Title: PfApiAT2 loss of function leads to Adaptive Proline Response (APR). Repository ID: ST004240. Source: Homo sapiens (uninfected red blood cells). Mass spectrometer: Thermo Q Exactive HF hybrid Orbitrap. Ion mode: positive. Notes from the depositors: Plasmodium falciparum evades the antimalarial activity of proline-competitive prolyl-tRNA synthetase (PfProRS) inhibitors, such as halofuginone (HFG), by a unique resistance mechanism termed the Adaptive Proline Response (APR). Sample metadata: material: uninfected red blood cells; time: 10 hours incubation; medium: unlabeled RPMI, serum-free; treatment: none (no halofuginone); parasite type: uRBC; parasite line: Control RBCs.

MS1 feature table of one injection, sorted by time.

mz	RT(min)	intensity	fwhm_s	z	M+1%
144.982	7.85	8.5e5	5	-	-
196.868	7.85	5.2e5	3	-	-
146.980	7.85	4.3e5	9	-	-
164.128	7.85	1.9e6	4	1	9
498.346	7.86	1.9e6	3	1	14
618.256	7.86	1.7e6	5	1	27
520.340	7.86	1.7e6	3	1	26
602.283	7.86	1.2e6	5	1	29
294.854	7.86	2.5e5	8	-	-
510.391	7.86	2.3e5	2	-	-
187.219	7.86	2.3e5	4	-	-
620.255	7.87	2.8e5	5	1	22
132.102	7.87	2.3e5	6	-	-
180.904	7.87	1.4e6	7	-	-
124.087	7.87	6.8e5	9	-	-
242.925	7.87	6.0e5	8	-	-
83.060	7.87	4.6e5	8	-	-
186.213	7.87	4.1e5	10	-	-
264.865	7.87	4.1e5	9	-	-
586.308	7.87	4.0e5	4	-	-
186.213	7.87	3.9e5	6	-	-
182.985	7.87	3.4e5	8	-	-
141.958	7.87	2.9e5	10	-	-
200.085	7.89	2.2e6	4	-	-
222.046	7.89	1.5e6	3	-	-
199.101	7.89	4.3e5	5	-	-
207.023	7.89	3.6e5	3	-	-
284.125	7.90	5.8e5	4	-	-
120.102	7.90	3.6e5	7	-	-
90.977	7.91	4.8e5	26	-	-
215.089	7.91	2.5e5	13	-	-
86.909	7.91	6.8e5	2	-	-
124.087	7.92	5.9e5	1	-	-
174.896	7.92	1.0e6	3	-	-
214.099	7.92	2.9e5	8	-	-
301.941	7.93	3.2e5	3	-	-
86.909	7.93	1.3e6	1	-	-
83.060	7.93	4.7e5	18	-	-
532.280	7.93	3.5e5	3	1	24
344.983	7.93	2.3e5	3	-	-
149.993	7.94	1.4e6	3	1	5
134.019	7.94	9.6e5	3	-	-
236.071	7.94	3.2e5	28	1	12
520.280	7.94	2.7e5	3	-	-
186.230	7.94	3.2e5	6	-	-
211.915	7.94	2.4e5	2	-	-
86.909	7.95	1.5e6	1	-	-
142.948	7.95	1.2e6	9	-	-
116.107	7.96	2.3e5	5	-	-
86.909	7.97	1.6e6	3	-	-
122.925	7.97	1.6e6	5	-	-
124.087	7.97	6.7e5	3	-	-
72.081	7.97	2.8e5	5	-	-
186.229	7.97	3.5e5	4	-	-
90.091	7.98	1.8e6	2	-	-
72.081	7.98	3.4e5	2	-	-
368.028	7.99	1.9e6	4	1	11
352.054	7.99	1.5e6	4	1	13
179.048	7.99	1.2e6	4	1	5
520.316	7.99	1.1e6	4	1	33
390.010	7.99	9.5e5	5	1	10
124.087	7.99	7.1e5	2	-	-
405.984	7.99	6.8e5	4	-	-
482.360	7.99	6.2e5	4	1	30
384.002	7.99	5.7e5	4	1	15
374.036	7.99	4.8e5	5	-	-
244.154	7.99	4.1e5	4	1	12
118.061	7.99	2.8e5	4	-	-
421.958	7.99	2.4e5	4	1	14
233.059	7.99	3.2e5	4	-	-
123.081	8.01	3.7e5	10	-	-
132.065	8.03	1.5e6	4	1	7
133.061	8.03	7.8e5	2	-	-
120.003	8.03	4.1e5	2	-	-
316.072	8.03	1.2e6	6	1	12
118.065	8.03	8.5e5	21	-	-
277.061	8.05	1.0e6	4	1	9
261.088	8.05	7.7e5	4	1	9
164.930	8.05	5.0e5	18	-	-
283.070	8.05	2.6e5	3	-	-
72.081	8.05	2.5e5	2	-	-
315.017	8.05	2.0e6	3	1	9
163.133	8.05	1.9e6	21	-	-
135.977	8.05	6.4e5	2	-	-
76.039	8.06	2.1e6	2	1	3
151.951	8.06	1.7e6	3	1	3
142.948	8.06	1.1e6	23	-	-
120.003	8.06	1.0e6	3	-	-
299.043	8.06	1.0e6	3	1	10
200.128	8.06	6.2e5	3	1	10
208.972	8.06	1.7e6	4	1	5
155.042	8.06	5.6e5	4	-	-
240.109	8.06	3.5e5	3	-	-
124.087	8.07	9.7e5	1	-	-
192.999	8.07	1.0e6	3	1	5
118.065	8.07	7.0e5	1	-	-
87.055	8.08	3.4e5	5	-	-
130.050	8.08	7.2e5	1	-	-
124.087	8.09	1.3e6	1	-	-
134.117	8.09	7.0e5	11	-	-
104.107	8.09	5.8e5	5	-	-
186.213	8.09	5.2e5	13	-	-
177.025	8.09	4.9e5	5	-	-
106.086	8.10	1.0e6	5	1	5
144.982	8.10	6.6e5	4	-	-
146.081	8.10	1.0e6	4	-	-
130.086	8.11	1.0e6	4	1	8
146.165	8.12	9.4e5	25	-	-
90.055	8.13	6.1e5	4	1	6
270.110	8.13	1.6e6	3	1	13
211.037	8.13	3.1e5	4	-	-
254.136	8.14	5.7e5	3	1	15
152.032	8.14	4.4e5	1	-	-
118.123	8.14	2.9e5	9	-	-
75.100	8.15	1.0e6	6	-	-
84.044	8.15	6.3e5	2	-	-
76.076	8.16	8.3e5	2	-	-
151.048	8.16	1.2e6	2	-	-
375.065	8.16	1.1e6	4	1	13
391.039	8.16	9.1e5	5	1	9
316.072	8.16	7.8e5	3	1	15
527.142	8.16	5.9e5	4	-	-
559.090	8.16	5.6e5	4	1	22
186.214	8.16	4.2e5	10	-	-
224.986	8.16	4.0e5	6	-	-
131.053	8.16	1.1e6	2	1	4
711.166	8.16	2.4e5	3	-	-
268.069	8.17	2.0e6	3	1	10
151.048	8.17	1.4e6	3	1	7
230.113	8.17	1.1e6	4	-	-
152.032	8.17	1.1e6	3	-	-
84.044	8.17	1.0e6	3	1	6
200.128	8.17	9.4e5	4	-	-
543.116	8.17	9.2e5	4	1	16
101.071	8.17	6.7e5	5	-	-
359.091	8.17	6.0e5	4	1	12
252.095	8.17	5.3e5	3	-	-
167.022	8.18	3.1e5	3	-	-
70.065	8.18	6.6e5	2	-	-
123.081	8.18	4.4e5	8	-	-
290.134	8.19	2.9e5	4	-	-
117.074	8.20	7.7e5	1	-	-
144.982	8.21	9.5e5	13	-	-
146.980	8.21	4.1e5	16	-	-
156.042	8.21	2.4e5	3	-	-
186.213	8.21	4.5e5	5	-	-
114.092	8.21	3.9e5	33	-	-
160.034	8.22	8.3e5	2	-	-
151.144	8.22	7.5e5	3	1	8
160.034	8.24	1.8e6	1	-	-
117.068	8.24	2.7e5	4	-	-
187.219	8.24	2.3e5	6	-	-
191.982	8.24	2.6e5	3	-	-
176.008	8.24	7.7e5	3	-	-
124.082	8.24	2.5e5	2	-	-
160.034	8.25	1.6e6	1	1	9
138.052	8.25	5.4e5	3	-	-
616.175	8.25	2.9e5	25	-	-
225.121	8.26	5.3e5	3	-	-
186.230	8.26	4.4e5	18	-	-
83.060	8.26	4.1e5	2	-	-
241.095	8.26	3.4e5	4	-	-
71.069	8.26	3.3e5	3	-	-
186.149	8.26	3.0e5	5	-	-
214.100	8.26	3.9e5	31	-	-
124.081	8.27	2.5e5	6	-	-
104.107	8.28	1.1e6	3	-	-
187.218	8.28	2.4e5	17	-	-
132.102	8.28	2.6e5	5	-	-
100.076	8.28	2.3e5	5	-	-
189.113	8.28	3.2e5	9	-	-
123.081	8.29	4.5e5	4	-	-
165.113	8.29	7.2e5	16	-	-
278.080	8.29	2.6e5	4	-	-
83.060	8.30	4.3e5	3	-	-
206.140	8.31	2.1e6	9	1	13
123.081	8.31	4.9e5	3	-	-
90.977	8.31	4.1e5	11	-	-
269.148	8.32	2.5e5	9	-	-
214.079	8.33	3.9e5	33	-	-
247.156	8.34	1.3e6	9	-	-
214.080	8.34	4.2e5	25	-	-
214.081	8.34	3.3e5	5	-	-
276.180	8.35	2.3e5	3	-	-
186.213	8.35	4.8e5	9	-	-
124.082	8.35	3.7e5	5	-	-
123.081	8.36	6.1e5	2	-	-
125.084	8.36	5.6e5	10	-	-
186.106	8.36	3.4e5	4	-	-
124.092	8.36	3.2e5	2	-	-
232.092	8.36	3.0e5	3	-	-
186.228	8.37	3.2e5	3	-	-
215.089	8.37	2.8e5	18	-	-
252.077	8.37	4.6e5	4	-	-
231.099	8.37	5.4e5	4	-	-
240.101	8.38	3.2e5	3	-	-
268.051	8.38	7.4e5	3	-	-
293.207	8.39	5.4e5	4	-	-
186.230	8.39	4.8e5	4	-	-
186.214	8.39	4.4e5	6	-	-
321.176	8.40	2.5e5	3	-	-
133.074	8.41	1.7e6	2	-	-
106.111	8.41	7.0e5	5	-	-
106.114	8.42	5.0e5	3	-	-
176.041	8.43	1.4e6	5	-	-
438.179	8.43	3.4e5	5	-	-
132.069	8.43	1.1e6	2	-	-
678.334	8.43	3.4e5	4	-	-
132.068	8.44	6.9e5	2	-	-
301.102	8.44	5.8e5	4	-	-
132.086	8.44	4.5e5	5	-	-
192.014	8.44	9.2e5	5	-	-
321.238	8.44	4.1e5	2	-	-
85.028	8.44	2.4e5	3	-	-
236.956	8.44	2.3e5	6	-	-
240.120	8.45	7.7e5	4	-	-
286.131	8.45	7.5e5	4	-	-
133.083	8.45	6.5e5	3	-	-
115.050	8.45	3.4e5	4	-	-
159.030	8.46	5.8e5	42	-	-
547.267	8.46	5.7e5	3	-	-
256.094	8.46	5.2e5	4	-	-
220.143	8.46	5.1e5	4	-	-
432.171	8.46	3.8e5	4	-	-
371.189	8.46	3.4e5	4	-	-
214.079	8.46	3.4e5	4	-	-
216.096	8.46	3.1e5	10	-	-
152.022	8.46	1.8e6	6	-	-
416.197	8.46	1.6e6	4	1	24
307.109	8.46	6.8e5	4	-	-
159.065	8.46	5.3e5	3	-	-
155.056	8.46	3.5e5	3	-	-
102.128	8.47	2.1e6	1	-	-
160.125	8.47	6.2e5	2	-	-
162.137	8.49	4.9e5	5	-	-
140.996	8.49	4.0e5	7	-	-
125.986	8.49	3.9e5	7	-	-
102.128	8.49	2.0e6	1	-	-
198.085	8.49	9.5e5	4	-	-
118.065	8.49	9.4e5	32	1	13
161.130	8.49	5.0e5	4	-	-
186.229	8.49	4.4e5	6	-	-
191.125	8.49	4.1e5	2	-	-
164.930	8.49	3.1e5	13	-	-
214.059	8.49	3.0e5	3	-	-
186.213	8.49	3.9e5	5	-	-
118.086	8.50	9.2e5	3	-	-
182.115	8.50	3.3e5	3	-	-
75.100	8.51	1.3e6	20	-	-
114.067	8.51	9.7e5	2	-	-
83.060	8.51	4.3e5	5	-	-
214.079	8.52	4.0e5	7	-	-
186.213	8.52	4.3e5	3	-	-
144.982	8.53	1.1e6	8	-	-
123.081	8.53	6.5e5	11	-	-
145.954	8.53	3.4e5	19	-	-
126.128	8.54	3.0e5	35	-	-
219.145	8.56	1.3e6	4	1	11
182.079	8.57	3.6e5	4	-	-
238.045	8.57	3.0e5	3	-	-
216.063	8.57	1.3e6	4	-	-
190.144	8.57	2.8e5	4	-	-
148.097	8.57	2.7e5	8	-	-
167.013	8.57	2.3e5	16	-	-
146.165	8.58	1.1e6	13	-	-
144.982	8.59	1.2e6	2	-	-
187.218	8.59	2.3e5	5	-	-
186.213	8.60	4.7e5	8	-	-
330.088	8.60	2.5e5	4	-	-
75.100	8.60	1.2e6	1	-	-
163.123	8.60	5.1e5	5	1	8
292.132	8.60	4.7e5	4	-	-
271.166	8.60	2.3e5	11	-	-
161.969	8.61	4.0e5	21	-	-
104.107	8.62	1.8e6	2	-	-
75.100	8.62	1.2e6	2	-	-
186.981	8.62	5.5e5	16	-	-
139.988	8.62	4.6e5	16	-	-
104.107	8.63	1.8e6	4	-	-
143.959	8.63	8.0e5	20	-	-
144.982	8.64	1.2e6	4	-	-
123.081	8.64	6.6e5	5	-	-
187.218	8.64	2.3e5	3	-	-
184.986	8.64	1.4e6	15	-	-
243.170	8.64	2.6e5	4	-	-
162.112	8.65	4.0e5	4	-	-
214.079	8.65	3.7e5	16	-	-
226.012	8.65	2.6e5	13	-	-
128.019	8.66	1.1e6	1	-	-
110.009	8.66	8.6e5	1	-	-
72.081	8.66	2.4e5	4	-	-
140.996	8.67	4.6e5	13	-	-
186.230	8.67	5.3e5	20	-	-
230.140	8.67	3.0e5	17	-	-
187.218	8.67	2.7e5	3	-	-
262.164	8.68	1.5e6	4	1	13
104.071	8.68	9.7e5	4	1	6
263.131	8.68	8.2e5	3	-	-
118.065	8.68	7.8e5	5	-	-
123.081	8.68	7.0e5	16	-	-
146.980	8.68	6.2e5	22	-	-
288.289	8.68	3.5e5	32	-	-
144.982	8.69	1.3e6	2	1	6
440.138	8.69	9.3e5	11	2	54
186.215	8.69	4.4e5	4	-	-
144.982	8.71	1.3e6	17	-	-
129.020	8.72	1.8e6	1	-	-
112.006	8.72	1.6e6	2	-	-
111.010	8.72	1.7e6	3	-	-
170.046	8.72	3.3e5	6	-	-
215.089	8.72	2.9e5	1	-	-
202.144	8.73	1.8e6	5	1	11
246.133	8.73	3.9e5	4	1	12
95.044	8.73	2.9e5	4	-	-
100.112	8.73	2.7e5	16	-	-
192.062	8.73	1.4e6	6	1	11
82.537	8.73	1.3e6	3	-	-
223.989	8.73	1.2e6	2	-	-
203.007	8.73	1.0e6	6	-	-
225.986	8.73	3.4e5	1	-	-
224.989	8.73	3.2e5	2	-	-
207.985	8.73	2.9e5	4	-	-
202.997	8.73	2.7e5	6	-	-
161.980	8.73	2.7e5	2	-	-
239.016	8.73	2.4e5	6	-	-
94.045	8.74	1.7e6	5	-	-
83.060	8.74	5.2e5	26	-	-
168.113	8.74	3.5e5	3	-	-
85.028	8.74	3.0e5	2	-	-
124.087	8.75	2.2e6	4	-	-
146.030	8.75	1.2e6	7	-	-
82.014	8.75	9.2e5	3	-	-
179.990	8.75	7.1e5	8	1	18
268.960	8.75	6.9e5	5	1	28
123.041	8.75	6.3e5	5	1	12
171.043	8.75	4.6e5	5	-	-
100.024	8.75	4.3e5	7	1	14
291.976	8.75	4.3e5	5	-	-
218.984	8.75	2.8e5	5	-	-
293.971	8.75	2.7e5	5	1	28
316.986	8.75	2.6e5	3	-	-
100.112	8.76	2.5e5	2	-	-
181.988	8.76	3.5e5	10	-	-
83.536	8.76	2.4e5	3	-	-
91.542	8.76	2.3e5	6	-	-
82.014	8.76	8.0e5	4	-	-
186.215	8.76	5.2e5	4	-	-
214.081	8.76	4.1e5	1	-	-
214.100	8.77	4.0e5	21	-	-
111.012	8.77	3.9e5	2	-	-
173.136	8.77	8.4e5	4	-	-
186.149	8.77	4.6e5	5	-	-
85.028	8.78	1.0e6	2	1	10
100.112	8.78	3.0e5	2	-	-
124.087	8.78	1.8e6	2	-	-
75.100	8.78	1.2e6	4	-	-
186.230	8.79	5.6e5	7	-	-
107.070	8.79	4.7e5	32	-	-
249.185	8.79	3.0e5	10	-	-
94.546	8.79	2.9e5	2	-	-
214.143	8.79	2.7e5	2	-	-
102.091	8.79	2.4e5	3	-	-
77.038	8.79	2.4e5	1	-	-
242.078	8.80	9.7e5	3	-	-
89.060	8.80	2.5e5	32	-	-
396.261	8.80	2.3e5	11	-	-
85.029	8.81	1.9e6	3	-	-
167.031	8.81	6.9e5	4	-	-
407.238	8.81	2.9e5	2	-	-
429.220	8.81	2.5e5	1	-	-
183.005	8.81	2.4e5	4	-	-
205.121	8.82	1.7e6	4	-	-
144.102	8.82	5.3e5	3	-	-
204.456	8.82	4.7e5	4	-	-
203.793	8.82	4.6e5	4	-	-
102.090	8.82	2.6e5	4	-	-
124.087	8.82	1.5e6	1	-	-
118.065	8.82	9.4e5	12	-	-
100.112	8.82	2.9e5	1	-	-
205.120	8.84	1.0e6	1	-	-
156.102	8.85	4.9e5	3	-	-
146.111	8.85	4.3e5	2	-	-
146.112	8.86	5.3e5	2	-	-
142.004	8.86	2.3e5	7	-	-
230.113	8.87	5.4e5	3	-	-
140.961	8.87	3.8e5	48	-	-
146.110	8.88	1.2e6	3	-	-
353.219	8.88	7.3e5	7	1	22
124.087	8.88	1.8e6	5	1	7
186.230	8.88	4.8e5	5	-	-
185.115	8.88	2.7e5	4	-	-
84.960	8.89	1.5e6	2	-	-
87.044	8.90	5.2e5	4	-	-
147.114	8.91	1.1e6	5	1	14
187.218	8.91	3.4e5	13	-	-
215.089	8.92	3.0e5	5	-	-
186.230	8.93	4.9e5	3	-	-
186.213	8.96	5.9e5	30	-	-
177.958	8.96	3.9e5	15	-	-
214.917	8.96	3.8e5	7	-	-
